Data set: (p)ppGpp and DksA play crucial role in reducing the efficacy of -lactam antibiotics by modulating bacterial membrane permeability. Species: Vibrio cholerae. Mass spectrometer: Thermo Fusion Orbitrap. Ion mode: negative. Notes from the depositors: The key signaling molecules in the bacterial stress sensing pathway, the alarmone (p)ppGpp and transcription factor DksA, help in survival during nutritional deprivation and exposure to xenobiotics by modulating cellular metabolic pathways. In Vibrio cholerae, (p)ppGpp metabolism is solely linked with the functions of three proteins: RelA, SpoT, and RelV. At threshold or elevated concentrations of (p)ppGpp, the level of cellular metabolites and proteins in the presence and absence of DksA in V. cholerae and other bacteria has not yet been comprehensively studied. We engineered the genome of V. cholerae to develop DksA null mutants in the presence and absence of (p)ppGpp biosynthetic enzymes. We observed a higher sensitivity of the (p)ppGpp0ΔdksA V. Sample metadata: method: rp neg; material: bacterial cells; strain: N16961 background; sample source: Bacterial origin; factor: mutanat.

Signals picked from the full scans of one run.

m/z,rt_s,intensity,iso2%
216.8803,389,3.2e3,-
566.9037,389,3.1e3,-
832.0771,391,1.5e4,-
172.8320,391,5.8e3,-
233.0044,391,5.0e3,-
222.9503,391,4.3e3,-
181.9765,391,4.2e3,-
139.0399,391,3.2e3,-
91.0140,393,1.8e4,-
90.9933,393,1.3e4,-
203.8863,393,3.4e3,-
219.8455,394,2.7e4,-
102.0195,394,2.3e4,-
365.8887,394,5.1e3,-
191.8551,394,4.8e3,-
352.9122,394,4.3e3,-
616.8614,394,3.9e3,-
433.8368,394,3.6e3,-
234.9118,394,3.4e3,-
153.0192,396,1.2e4,-
112.9993,396,1.2e4,-
173.1183,396,4.0e3,-
143.1076,396,3.8e3,-
163.0400,398,9.7e3,-
198.9364,398,4.3e3,-
124.0402,398,3.8e3,-
424.9117,398,3.6e3,-
233.8611,398,3.4e3,-
237.9304,398,3.4e3,-
164.9474,398,3.0e3,-
501.8243,398,2.9e3,-
507.8759,400,5.0e3,-
174.8289,400,4.6e3,-
159.9818,400,3.3e3,-
456.8617,400,3.2e3,-
365.8837,400,3.2e3,-
235.9088,400,3.0e3,-
126.9791,402,4.4e3,-
239.9875,402,3.2e3,-
90.7733,402,3.0e3,-
114.9896,403,9.5e3,-
357.8730,403,2.6e3,-
112.9991,405,1.5e4,-
280.9384,405,6.8e3,-
184.9503,405,4.7e3,-
622.8788,405,4.0e3,-
141.0556,407,2.4e4,-
195.0299,407,6.9e3,-
221.9029,407,5.8e3,-
132.0301,407,2.9e3,-
88.0038,409,1.2e4,-
656.8859,409,4.4e3,-
211.0249,409,4.3e3,-
387.8766,409,3.7e3,-
177.0404,409,3.4e3,-
203.8863,409,3.3e3,-
90.9954,410,1.2e4,-
91.0126,410,9.5e3,-
401.8527,410,6.0e3,-
162.9398,410,5.0e3,-
159.9862,410,3.8e3,-
140.9860,412,1.9e4,-
276.9240,412,8.7e3,-
192.9934,412,7.6e3,-
146.9828,412,4.6e3,-
349.0130,412,4.3e3,-
269.8451,412,4.0e3,-
91.0140,414,1.3e4,-
114.0195,414,5.1e3,-
171.1026,414,4.4e3,-
528.8431,414,4.0e3,-
156.9296,414,2.9e3,-
157.0505,416,1.1e4,-
91.2348,416,6.6e3,-
361.8724,416,4.0e3,-
281.9249,416,3.0e3,-
154.0145,418,1.7e4,-
385.8737,418,3.6e3,-
342.8968,418,3.4e3,-
325.9013,418,3.3e3,-
230.9000,418,3.2e3,-
279.8667,418,2.8e3,-
213.0769,419,6.1e3,-
243.9471,419,5.5e3,-
604.8722,419,4.5e3,-
181.0717,419,4.0e3,-
330.8994,421,3.9e3,-
181.9765,421,3.9e3,-
169.0869,421,3.6e3,-
281.8539,421,3.1e3,-
211.9145,421,2.5e3,-
168.9893,423,2.5e4,-
228.9029,423,5.7e3,-
444.8913,423,5.5e3,-
321.9045,423,4.7e3,-
146.9438,423,4.6e3,-
125.0243,423,4.0e3,-
330.9210,423,3.6e3,-
117.0192,426,3.0e4,-
158.0822,426,2.0e4,-
511.7926,426,4.9e3,-
500.8533,426,4.3e3,-
461.8815,426,4.2e3,-
492.8989,426,4.1e3,-
331.0226,426,3.8e3,-
159.9862,426,3.5e3,-
617.2263,426,3.2e3,-
173.0031,426,3.1e3,-
121.9439,428,3.1e4,-
114.9896,428,8.2e3,-
155.0712,428,4.4e3,-
667.8588,428,4.2e3,-
374.2218,430,1.5e4,-
212.9792,430,1.3e4,-
128.9496,430,4.0e3,-
299.0161,430,3.9e3,-
90.9528,430,3.3e3,-
269.2124,430,3.1e3,-
127.8700,430,3.0e3,-
90.9928,432,1.5e4,-
90.9954,432,1.2e4,-
299.9312,432,5.1e3,-
257.0056,432,5.0e3,-
413.8816,432,4.2e3,-
169.0505,432,3.9e3,-
133.9234,432,3.1e3,-
389.8925,432,3.0e3,-
289.9023,432,3.0e3,-
222.9500,433,3.5e3,-
172.0978,435,3.1e4,-
149.0242,435,5.8e3,-
622.8785,435,4.1e3,-
115.0147,435,3.5e3,-
199.0592,437,6.5e3,-
91.2348,437,4.9e3,-
215.0926,437,4.4e3,-
306.9244,437,4.4e3,-
222.9500,437,4.4e3,-
90.9933,439,1.1e4,-
167.0349,439,9.1e3,-
187.0612,441,8.2e3,-
604.8727,441,3.6e3,-
251.0597,442,8.3e3,-
485.8873,442,5.2e3,-
398.8868,442,4.3e3,-
330.8709,442,3.9e3,-
334.9417,442,3.8e3,-
224.9214,442,3.7e3,-
127.0011,442,3.5e3,-
147.9628,444,1.4e4,-
200.9978,444,6.4e3,-
547.8569,444,5.4e3,-
396.9214,444,5.1e3,-
176.9603,444,5.0e3,-
475.8376,444,4.2e3,-
553.8746,444,4.0e3,-
387.8766,444,3.5e3,-
179.9362,444,3.2e3,-
218.9634,444,2.7e3,-
204.9567,446,9.4e3,-
114.9896,446,8.4e3,-
356.9244,446,3.3e3,-
186.1135,448,3.3e4,-
712.8425,448,1.2e4,-
222.9836,448,5.2e3,-
154.9741,449,2.6e4,-
90.7730,449,8.3e3,-
91.2349,449,7.9e3,-
417.8998,449,5.5e3,-
342.8967,449,4.4e3,-
525.8669,449,4.2e3,-
492.8990,449,4.2e3,-
212.9983,449,3.0e3,-
225.9267,451,9.9e3,-
146.9875,451,5.5e3,-
173.1183,451,5.1e3,-
365.8887,451,3.6e3,-
184.9159,453,4.2e3,-
345.8939,453,4.2e3,-
247.1188,455,1.5e4,-
243.9470,455,5.2e3,-
182.8966,455,4.6e3,-
357.8899,455,3.2e3,-
299.0162,456,5.7e3,-
233.8612,456,5.6e3,-
174.8288,456,4.9e3,-
229.1559,458,1.7e4,-
179.0349,458,1.0e4,-
479.8692,458,8.2e3,-
349.9123,458,7.1e3,-
424.9116,458,5.7e3,-
402.8701,458,5.7e3,-
299.9312,458,4.2e3,-
392.8682,458,3.8e3,-
266.9103,458,3.4e3,-
181.9765,458,3.0e3,-
456.8618,460,5.5e3,-
229.9373,460,4.2e3,-
413.8816,460,4.1e3,-
231.9436,462,1.6e4,-
264.9916,462,8.2e3,-
233.0027,462,7.4e3,-
344.9115,462,7.1e3,-
199.0976,462,6.5e3,-
178.9937,462,5.9e3,-
126.9791,462,4.9e3,-
667.8590,462,4.1e3,-
182.9886,464,3.4e4,-
147.9700,464,6.1e3,-
197.0819,464,4.2e3,-
163.0399,465,7.3e3,-
234.9119,465,5.0e3,-
718.8561,465,3.8e3,-
644.8514,465,3.6e3,-
195.0639,467,2.3e4,-
219.0306,467,1.2e4,-
245.9844,467,6.8e3,-
205.0294,467,6.0e3,-
229.0104,467,5.7e3,-
174.8286,467,5.2e3,-
230.9000,467,4.9e3,-
401.8527,467,4.0e3,-
91.0143,469,1.5e4,-
497.3349,469,1.4e4,-
228.9941,469,1.3e4,-
199.0434,469,9.9e3,-
285.0006,469,9.9e3,-
290.9712,469,5.1e3,-
616.8617,469,4.7e3,-
239.9876,469,4.3e3,-
566.9036,469,4.2e3,-
233.1548,471,1.3e4,-
188.9980,471,1.1e4,-
508.8766,471,8.5e3,-
656.8858,471,5.4e3,-
460.8561,471,5.0e3,-
673.8757,471,4.8e3,-
277.9908,471,4.6e3,-
222.9502,471,4.5e3,-
164.9272,472,2.9e4,-
112.9990,472,1.3e4,-
157.0869,472,8.9e3,-
249.9050,472,6.7e3,-
118.9923,472,5.6e3,-
293.0058,472,3.1e3,-
127.0763,474,1.8e4,-
90.9928,474,1.5e4,-
162.9987,474,1.1e4,-
438.8741,474,5.9e3,-
315.8777,474,5.9e3,-
622.8786,474,4.1e3,-
175.9594,476,1.3e4,-
168.0301,476,1.0e4,-
117.9189,476,4.6e3,-
379.0037,476,4.5e3,-
280.9385,476,4.5e3,-
297.0169,476,4.4e3,-
199.0000,478,1.6e4,-
317.0068,478,1.1e4,-
196.9843,478,1.1e4,-
412.8991,478,9.1e3,-
224.9991,478,8.4e3,-
242.9898,478,8.1e3,-
598.8544,478,5.8e3,-
169.0081,478,5.8e3,-
269.1033,480,2.5e4,-
257.0056,480,1.2e4,-
191.0137,480,9.1e3,-
476.8746,480,6.8e3,-
321.9045,480,4.7e3,-
435.9062,480,4.3e3,-
272.9968,480,3.9e3,-
148.9701,481,2.2e4,-
233.0043,481,7.2e3,-
187.9344,481,5.9e3,-
230.9000,481,5.5e3,-
128.9496,481,5.3e3,-
449.8557,481,4.2e3,-
515.9063,481,4.1e3,-
361.0132,481,4.0e3,-
301.0120,483,1.3e4,-
193.0094,483,8.4e3,-
149.0030,483,5.2e3,-
667.8590,483,5.2e3,-
198.9316,483,5.1e3,-
211.0000,485,2.9e4,-
327.9213,485,2.4e4,-
531.8837,485,1.5e4,-
217.1082,485,1.5e4,-
236.9793,485,1.5e4,-
143.0712,485,1.3e4,-
173.0030,485,9.0e3,-
554.8908,485,8.9e3,-
192.9588,485,7.4e3,-
576.8641,485,7.2e3,-
172.9578,485,7.1e3,-
241.1083,485,7.0e3,-
236.9992,485,6.9e3,-
271.0213,485,4.7e3,-
286.9963,487,2.3e4,-
223.0200,487,2.1e4,-
153.0556,487,1.8e4,-
152.9967,487,1.6e4,-
197.0455,487,1.4e4,-
216.9930,487,1.2e4,-
292.0064,487,1.1e4,-
264.9347,487,8.1e3,-
453.8675,487,7.6e3,-
325.9883,487,6.2e3,-
205.0294,487,5.8e3,-
343.9789,487,5.6e3,-
183.0049,488,2.7e4,-
221.0043,488,1.4e4,-
462.8790,488,8.4e3,-
260.9805,488,7.7e3,-
233.0041,488,6.8e3,-
382.9987,488,5.9e3,-
361.9696,488,5.7e3,-
269.0420,488,4.8e3,-
294.9821,490,2.4e4,-
208.9366,490,1.8e4,-
230.9873,490,1.4e4,-
332.9221,490,8.2e3,-
387.1147,490,7.5e3,-
154.9327,490,7.4e3,-
224.9793,490,7.2e3,-
317.1144,492,2.1e4,-
333.1112,492,2.0e4,-
232.9148,492,1.7e4,-
254.9899,492,1.0e4,-
360.1302,492,9.1e3,-
260.0046,492,8.3e3,-
237.0357,492,8.0e3,-
292.0109,492,8.0e3,-
480.8864,492,7.9e3,-
275.0160,492,7.8e3,-
367.9186,492,6.3e3,-
381.8681,492,6.1e3,-
233.8611,492,5.9e3,-
350.9285,494,1.9e4,-
238.0722,494,1.5e4,-
291.9864,494,9.8e3,-
193.0506,494,8.4e3,-
214.9534,494,8.1e3,-
283.0213,494,6.1e3,-
329.0068,494,6.0e3,-
320.9817,494,5.5e3,-
303.0275,494,4.9e3,-
230.9890,496,1.3e4,-
289.0120,496,1.3e4,-
304.9141,496,1.1e4,-
331.0225,496,9.7e3,-
363.0287,496,9.0e3,-
213.0156,496,7.8e3,-
521.8548,496,7.2e3,-
142.9924,496,7.0e3,-
461.8815,496,6.3e3,-
178.9489,497,9.6e3,-
305.0070,497,7.0e3,-
370.8867,497,6.9e3,-
227.9668,497,6.4e3,-
343.8938,497,6.0e3,-
232.9844,499,8.5e3,-
159.0073,501,8.5e3,-
321.9970,501,6.7e3,-
284.9248,501,6.6e3,-
364.9880,501,6.0e3,-
309.9969,503,3.0e4,-
208.9843,503,2.4e4,-
463.8962,503,1.8e4,-
261.0168,503,1.4e4,-
325.9883,503,9.8e3,-
282.9780,503,7.1e3,-
206.9887,504,3.4e4,-
304.9868,504,3.4e4,-
293.0069,504,2.7e4,-
204.9894,504,2.2e4,-
243.1239,504,1.7e4,-
354.0030,504,9.1e3,-
530.8668,504,7.8e3,-
288.9367,504,7.7e3,-
319.0026,506,2.8e4,-
190.9937,506,2.3e4,-
333.0183,506,2.1e4,-
255.1141,506,1.5e4,-
413.0255,506,1.5e4,-
418.9160,506,1.4e4,-
205.0094,506,1.3e4,-
90.9946,506,1.1e4,-
269.0056,506,1.0e4,-
185.9112,506,8.4e3,-
422.9910,506,8.3e3,-
155.0097,506,8.2e3,-
225.0157,506,8.1e3,-
269.0420,506,6.2e3,-
237.0156,506,6.1e3,-
385.8800,508,1.2e4,-
186.9988,510,1.6e4,-
352.9881,510,1.4e4,-
272.9806,510,1.2e4,-
